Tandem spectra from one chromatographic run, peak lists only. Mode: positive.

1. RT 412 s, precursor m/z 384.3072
# major (above 20% of base peak)
227.127	309.204
# moderate (5-20%)
165.091	228.129	310.210
# minor (below 5%)
193.077	271.178

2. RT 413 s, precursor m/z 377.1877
# major (above 20% of base peak)
309.204	375.249
# moderate (5-20%)
310.207

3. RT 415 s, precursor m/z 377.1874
# major (above 20% of base peak)
309.204	375.251
# moderate (5-20%)
310.207
# minor (below 5%)
331.180

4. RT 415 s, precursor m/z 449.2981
# major (above 20% of base peak)
111.117	306.195	307.198	315.202	343.181	413.219
# moderate (5-20%)
262.168	271.170	306.696	325.170

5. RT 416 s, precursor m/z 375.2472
# major (above 20% of base peak)
309.203	375.251
# moderate (5-20%)
310.206
# minor (below 5%)
111.117	219.078	373.227

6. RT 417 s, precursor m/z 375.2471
# major (above 20% of base peak)
309.204	375.251
# moderate (5-20%)
310.206
# minor (below 5%)
160.859	219.084	233.093	301.082	309.280	327.651	373.244

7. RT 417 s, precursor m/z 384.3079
# major (above 20% of base peak)
227.128	309.204
# moderate (5-20%)
121.062	133.087	165.093	228.129	310.204	333.239	359.225	382.277

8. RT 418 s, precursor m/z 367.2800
# major (above 20% of base peak)
121.065	165.090	227.129	309.202	310.205
# moderate (5-20%)
121.087	228.134	305.679	310.086	343.170

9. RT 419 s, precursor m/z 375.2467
# major (above 20% of base peak)
375.250
# moderate (5-20%)
309.204
# minor (below 5%)
142.097	278.286	295.213	310.208	316.168	317.102	323.113	361.704

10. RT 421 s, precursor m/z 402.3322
# major (above 20% of base peak)
384.325
# moderate (5-20%)
105.067	106.077	177.093	220.019	240.150	290.136	374.168	385.326	400.322

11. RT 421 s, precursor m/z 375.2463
# major (above 20% of base peak)
309.202	375.251
# moderate (5-20%)
310.203
# minor (below 5%)
261.139	269.159	288.941	289.174	297.241	312.882	337.318

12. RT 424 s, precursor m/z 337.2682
# major (above 20% of base peak)
337.269
# moderate (5-20%)
83.979	195.052	265.022	270.163	292.163	298.209	309.193	331.709	335.218

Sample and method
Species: Cyanobacteria
Instrument: maXis
Preparation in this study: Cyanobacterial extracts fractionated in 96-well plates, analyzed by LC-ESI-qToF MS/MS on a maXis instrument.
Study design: A library of chromatographic fractions from cyanobacteria collections was profiled by LC-MS/MS for molecular networking and natural product discovery. Runs are plate-well fractions plus DMSO and solvent blanks; no treatment comparison is designed.
Sample: method: LC-ESI-qToF MS/MS, maXis
Project: Cyanobacteria
Accession: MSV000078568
